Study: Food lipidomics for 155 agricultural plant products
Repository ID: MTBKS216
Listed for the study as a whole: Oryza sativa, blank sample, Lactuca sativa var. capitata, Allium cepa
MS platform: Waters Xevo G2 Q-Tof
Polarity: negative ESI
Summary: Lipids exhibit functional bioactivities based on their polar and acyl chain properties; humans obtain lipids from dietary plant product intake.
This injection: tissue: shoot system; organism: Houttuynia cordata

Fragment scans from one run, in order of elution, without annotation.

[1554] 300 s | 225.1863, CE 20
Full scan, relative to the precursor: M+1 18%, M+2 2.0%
225.1889   100% | 208.8615   12% | 223.1481   5% | 139.8881   4% | 207.1661   3%

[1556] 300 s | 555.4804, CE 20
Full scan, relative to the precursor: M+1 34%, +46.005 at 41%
555.4827   100% | 259.3040   4% | 464.2160   4% | 246.1722   4% | 315.2038   3% | 314.1930   3% | 259.1852   3% | 441.3689   3% | 329.2117   3% | 261.1750   2% | 301.1930   2% | 259.1623   2% | 307.3068   2% | 375.3398   2% | 358.2417   2% | 442.3192   2% | 343.2206   1% | 428.3190   1% | 341.2073   1% | 371.2519   1% | 413.3155   1% | 523.1649   1% | 136.0451   1% | 301.2121   1% | 197.1620   1% | 343.2402   1% | 202.0580   1% | 175.0881   1% | 315.1695   1% | 343.2587   1% | 427.3206   1% | 316.2121   1% | 372.2600   1% | 171.1389   1% | 274.8674   1% | 377.3026   1%

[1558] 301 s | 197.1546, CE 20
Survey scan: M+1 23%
197.1515   100% | 151.1121   59% | 179.1463   15% | 153.1280   13% | 99.9274   10%

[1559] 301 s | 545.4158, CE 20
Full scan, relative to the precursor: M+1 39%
125.0264   100% | 483.4207   22% | 419.3887   19% | 545.4204   9% | 529.4244   7% | 420.4057   6% | 421.4217   5%

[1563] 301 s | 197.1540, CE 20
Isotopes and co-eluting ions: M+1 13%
179.1524   100% | 153.1277   27% | 123.1139   25%

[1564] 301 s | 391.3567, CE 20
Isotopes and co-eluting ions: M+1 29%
391.3554   100% | 207.1716   9% | 209.1945   8% | 211.2068   5% | 197.1602   5% | 237.2266   4% | 234.1518   4% | 225.1871   4% | 375.3515   4% | 319.2910   4% | 331.3027   3% | 209.2108   3% | 255.2289   3% | 378.1858   2% | 191.1759   2% | 153.1215   2% | 167.1348   2% | 236.2058   2% | 109.0321   2% | 155.1404   1%

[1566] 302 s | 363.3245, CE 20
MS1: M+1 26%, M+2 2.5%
363.3213   100% | 181.1559   12% | 180.1424   10% | 133.0175   8% | 309.3082   7% | 337.0238   6% | 142.8879   6% | 279.2353   6% | 361.3024   6% | 341.4138   6% | 184.1701   5% | 349.2937   5%

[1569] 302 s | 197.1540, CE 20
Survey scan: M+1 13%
197.1530   100% | 179.1378   20%

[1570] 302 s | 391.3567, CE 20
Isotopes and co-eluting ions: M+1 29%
391.3605   100% | 209.1780   28% | 347.3091   19% | 235.1607   17% | 209.1936   16% | 207.1780   8% | 211.2048   7% | 373.3184   5% | 153.1280   5% | 193.1566   4% | 219.2077   4% | 211.1640   4% | 197.1465   4% | 237.2120   2% | 255.2414   2% | 225.1601   2%

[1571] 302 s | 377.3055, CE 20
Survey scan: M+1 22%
377.3005   100% | 195.1790   79% | 224.1644   60% | 223.1705   34% | 221.1607   21% | 155.1478   17% | 171.1363   15% | 222.1561   15% | 196.1743   13% | 155.1353   10% | 127.1114   9% | 153.1323   8% | 205.1599   6% | 154.1292   5% | 181.1641   5% | 320.2912   5% | 279.2635   5% | 197.1582   4% | 224.8771   4% | 282.2795   4% | 259.1556   3% | 224.2028   3% | 302.2079   3% | 370.6974   3% | 359.2949   3%

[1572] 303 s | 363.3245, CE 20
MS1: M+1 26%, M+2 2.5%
363.3250   100% | 118.0342   16% | 307.3004   11% | 181.1477   10% | 229.0685   9% | 349.3121   9% | 181.1640   8% | 324.7180   5%

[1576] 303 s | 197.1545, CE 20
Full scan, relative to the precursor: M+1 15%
197.1526   100% | 180.1439   7% | 106.0470   7% | 151.1142   6% | 153.1285   5%

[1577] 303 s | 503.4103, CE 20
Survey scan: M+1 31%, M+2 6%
503.4117   100% | 459.4141   47% | 459.4379   18% | 460.4276   9% | 419.3919   7% | 417.4142   5% | 461.4244   4% | 125.0242   2% | 485.4010   2%

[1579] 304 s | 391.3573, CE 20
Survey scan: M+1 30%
377.2992   100% | 360.3030   98% | 267.1710   85% | 209.1647   80% | 209.1902   70% | 211.1984   67% | 224.1791   62% | 211.1699   61% | 241.8577   52% | 153.1290   33% | 191.0178   32% | 237.1930   30%

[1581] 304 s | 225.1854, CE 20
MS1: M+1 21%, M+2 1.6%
179.1408   100% | 207.1614   84%

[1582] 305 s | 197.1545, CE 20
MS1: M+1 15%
153.6915   100% | 153.1273   98%

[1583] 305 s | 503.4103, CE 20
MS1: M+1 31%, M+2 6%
503.4071   100% | 459.4179   44% | 460.4249   17% | 419.3946   11% | 417.4164   4% | 461.4307   3% | 420.3644   2% | 125.0230   2% | 442.7743   2% | 375.3462   1% | 418.4131   1% | 485.4079   1%

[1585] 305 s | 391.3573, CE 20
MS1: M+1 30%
391.3618   100% | 255.2293   27% | 225.1446   26% | 211.1726   22% | 155.1450   19% | 347.3045   17% | 261.0690   16% | 167.1417   15% | 285.9409   13% | 235.1646   10%

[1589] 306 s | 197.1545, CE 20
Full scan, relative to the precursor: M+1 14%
153.1228   100% | 179.1506   80% | 197.1522   71%

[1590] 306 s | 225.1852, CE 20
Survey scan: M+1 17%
225.1821   100% | 124.9726   40% | 166.9791   18%

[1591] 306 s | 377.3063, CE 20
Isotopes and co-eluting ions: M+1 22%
377.3089   100% | 223.1700   65% | 195.1720   58% | 331.3044   42% | 155.1427   33% | 221.1570   23% | 156.1418   11% | 109.0303   10% | 125.0936   10% | 177.1656   8% | 309.2857   8% | 101.0255   7% | 205.1541   7% | 252.2023   6% | 153.1183   6% | 359.3018   6% | 179.1458   6% | 172.1400   5% | 181.1811   5% | 154.1335   5% | 178.1650   4% | 335.2936   4% | 109.8594   4% | 165.1567   4% | 153.1327   4% | 238.8710   3% | 224.1716   3% | 171.1380   3% | 195.1937   3% | 331.3524   3% | 106.0418   2%

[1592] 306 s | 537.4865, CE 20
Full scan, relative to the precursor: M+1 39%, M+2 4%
537.4869   100% | 475.4930   86% | 476.4887   24% | 520.4788   17% | 519.4669   5% | 477.4884   5% | 473.4742   5% | 493.4828   3% | 475.6989   3%

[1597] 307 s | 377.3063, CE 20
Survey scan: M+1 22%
377.3041   100% | 223.1745   32% | 195.1741   13% | 155.1482   8% | 196.1835   7% | 171.1379   7% | 147.0376   7% | 193.1563   4% | 221.1433   4% | 221.1668   4% | 134.0399   3% | 259.1734   3% | 169.1654   2% | 224.1782   2% | 359.3076   2% | 161.0617   2% | 155.1318   2% | 197.1787   1% | 205.1636   1% | 263.1705   1%

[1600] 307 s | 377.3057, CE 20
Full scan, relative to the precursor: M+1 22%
377.3087   100% | 153.1339   65% | 195.1740   56% | 223.1602   55% | 155.1469   54% | 195.1846   28% | 223.1704   20% | 151.1190   18% | 281.2912   16% | 359.3011   12% | 177.1674   9% | 196.1820   9% | 205.1770   8% | 165.0979   6% | 217.1537   5% | 224.1767   5% | 197.1555   4% | 203.1385   4% | 221.1447   4% | 232.0012   4% | 165.9194   4% | 153.1657   3% | 277.7699   3% | 109.0381   3% | 115.8872   3% | 156.1430   3% | 171.1333   3%

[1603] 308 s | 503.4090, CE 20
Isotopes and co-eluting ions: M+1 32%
503.4098   100% | 459.4158   35% | 460.4237   23% | 460.4709   2% | 419.3997   2% | 432.8024   2% | 211.1928   1% | 272.0283   1% | 417.4091   1% | 125.0280   1% | 418.4059   1%

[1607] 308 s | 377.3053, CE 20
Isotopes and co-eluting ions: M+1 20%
377.3012   100% | 195.1772   94% | 223.1728   36% | 155.1435   29% | 196.1768   18% | 359.3011   18% | 221.1617   16% | 180.1468   13% | 220.1752   13% | 151.1060   12% | 169.1656   11% | 221.1476   10% | 153.1325   10% | 191.8242   6% | 197.1497   6% | 155.1573   5% | 148.0530   4% | 155.1288   4% | 179.1370   3% | 281.2845   3% | 171.1423   3% | 108.0235   3% | 335.2719   3%

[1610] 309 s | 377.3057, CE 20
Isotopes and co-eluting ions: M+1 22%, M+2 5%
377.3088   100% | 195.1729   53% | 223.1736   32% | 171.1459   27% | 221.1552   20% | 155.1449   16% | 171.1335   16% | 151.1171   13% | 196.1748   11% | 359.2884   10% | 154.1310   8% | 197.1612   8% | 273.1892   7% | 156.1551   6% | 124.0503   5% | 281.2920   5% | 224.1803   4% | 119.0460   4% | 195.1350   4% | 335.2878   4% | 221.2025   3% | 257.9986   3% | 205.1534   3% | 331.3157   3% | 154.9867   3% | 177.1791   3% | 166.9013   2% | 224.1542   2% | 257.7542   2%

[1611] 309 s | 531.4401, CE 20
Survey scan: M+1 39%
395.3920   100% | 396.3952   19% | 396.4682   5% | 397.3827   4% | 396.3678   3%

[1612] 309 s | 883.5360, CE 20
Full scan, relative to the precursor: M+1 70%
883.5369   100% | 533.2146   90% | 534.2256   33% | 518.1862   32% | 518.2128   27% | 519.1982   22% | 459.1557   11% | 529.2236   10% | 532.2133   8% | 851.4974   7% | 520.2149   7% | 459.1850   6% | 852.5279   4% | 460.1786   4% | 520.1813   3% | 473.2228   3%

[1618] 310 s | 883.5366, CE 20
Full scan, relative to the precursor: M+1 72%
883.5373   100% | 533.2168   79% | 518.1973   52% | 534.2245   17% | 532.2097   8% | 519.1937   7% | 851.5205   5% | 519.3044   5% | 459.1939   4% | 535.2210   4% | 529.2199   4% | 519.2361   3% | 473.2064   3%

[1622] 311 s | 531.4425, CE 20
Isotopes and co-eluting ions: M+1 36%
395.3902   100% | 396.3890   54% | 398.4002   5% | 178.8343   5% | 529.4266   5% | 358.3245   4%

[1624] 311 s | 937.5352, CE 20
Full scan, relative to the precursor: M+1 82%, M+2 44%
937.5312   100% | 541.2110   36% | 542.2162   12% | 543.2114   9% | 526.1873   9% | 527.1851   7% | 892.5342   7% | 612.2335   5% | 891.5293   5% | 596.4255   4% | 540.2096   4% | 849.4890   4% | 613.2369   4% | 542.1691   3% | 468.1764   3% | 495.2068   2% | 539.1921   2% | 613.2094   2% | 563.1993   2% | 518.1889   1% | 612.1882   1% | 537.1973   1% | 596.2288   1% | 582.2139   1%

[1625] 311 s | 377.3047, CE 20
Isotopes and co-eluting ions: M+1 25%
195.1775   100% | 223.1690   45% | 359.2892   23% | 153.1287   19% | 221.1579   19% | 155.1451   14% | 171.1373   13% | 218.8315   10% | 155.1603   8% | 331.2912   7% | 224.1708   7% | 195.1526   7% | 331.3107   6% | 335.2901   5% | 335.3424   5% | 198.1864   4% | 195.2408   4% | 169.1570   4% | 156.1353   4% | 181.1576   4% | 196.1829   4% | 106.0446   4% | 177.1647   3% | 221.1416   3%

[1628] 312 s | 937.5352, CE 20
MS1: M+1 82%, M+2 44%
937.5291   100% | 541.2083   33% | 542.2136   13% | 526.1890   10% | 891.5197   8% | 540.2040   7% | 527.1885   6% | 613.2220   6% | 893.5269   5% | 892.5314   5% | 612.2289   5% | 543.2038   4% | 614.2321   3% | 483.2043   2% | 528.1799   2% | 595.2299   1% | 536.2026   1% | 539.2055   1%

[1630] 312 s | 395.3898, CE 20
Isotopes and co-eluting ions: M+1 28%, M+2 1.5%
395.3871   100% | 176.8463   1%

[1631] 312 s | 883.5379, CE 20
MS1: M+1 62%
883.5332   100% | 533.2245   63% | 518.1937   54% | 534.2325   22% | 621.4166   10% | 868.3374   8% | 519.1912   7% | 535.2250   7% | 851.5176   6% | 520.2089   5% | 529.2271   4% | 526.3505   4% | 551.3767   2% | 459.1863   2% | 528.1901   2%

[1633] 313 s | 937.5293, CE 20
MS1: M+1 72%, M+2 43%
937.5300   100% | 541.2086   33% | 542.2108   16% | 526.1852   11% | 891.5267   9% | 613.2307   7% | 540.1980   7% | 892.5303   6% | 527.1874   6% | 612.2209   6% | 543.2128   5% | 893.5271   5% | 614.2278   3% | 528.1882   2% | 536.1983   1% | 539.1962   1% | 537.2130   1% | 596.2158   1% | 509.1850   1% | 780.9714   1%

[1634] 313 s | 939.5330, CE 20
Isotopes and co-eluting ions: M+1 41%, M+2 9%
939.5325   100% | 937.5380   52% | 541.2106   34% | 542.2126   28% | 543.2106   19% | 527.1878   13% | 526.1881   11% | 892.5310   10% | 893.5388   9% | 613.2259   9% | 891.5294   7% | 528.1906   6% | 614.2269   6% | 612.2297   6% | 540.2042   5% | 544.2083   5% | 894.5261   3% | 615.2269   2% | 537.2177   2% | 529.2000   2% | 545.2413   2%

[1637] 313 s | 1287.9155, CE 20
1287.9230   100% | 395.3939   14% | 891.5344   6% | 541.2142   4% | 396.3844   4% | 542.2004   2% | 892.5246   2% | 483.2154   2% | 526.1874   2% | 1285.8412   2% | 1286.4073   2% | 377.2887   2% | 543.2272   2% | 377.3134   1% | 542.2303   1% | 613.2218   1% | 484.1898   1% | 612.2396   1% | 1273.5935   1% | 806.2222   1% | 540.2010   1% | 871.1979   1% | 391.3223   1% | 1062.6787   1% | 735.7258   1% | 833.5022   1% | 979.1702   1% | 1056.5038   1% | 1269.8682   1% | 395.4791   1% | 943.3600   1% | 646.2252   1% | 1259.8206   1%

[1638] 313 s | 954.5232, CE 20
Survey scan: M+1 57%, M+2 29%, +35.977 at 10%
954.5236   100% | 952.5523   18% | 467.1669   15% | 615.2313   14% | 542.2182   12% | 543.2010   9% | 544.2175   8% | 539.2297   6% | 541.2237   6% | 613.2151   5% | 582.2036   4% | 528.1702   4% | 598.2189   3% | 892.5490   3% | 565.1896   3% | 467.2147   3% | 616.2299   3% | 509.1700   3% | 938.5895   2% | 538.1967   2% | 614.2429   2% | 527.1796   2% | 511.1971   2% | 470.1888   2% | 895.5203   2% | 497.2245   2% | 893.5548   2% | 386.6822   1% | 544.2613   1% | 614.2051   1%
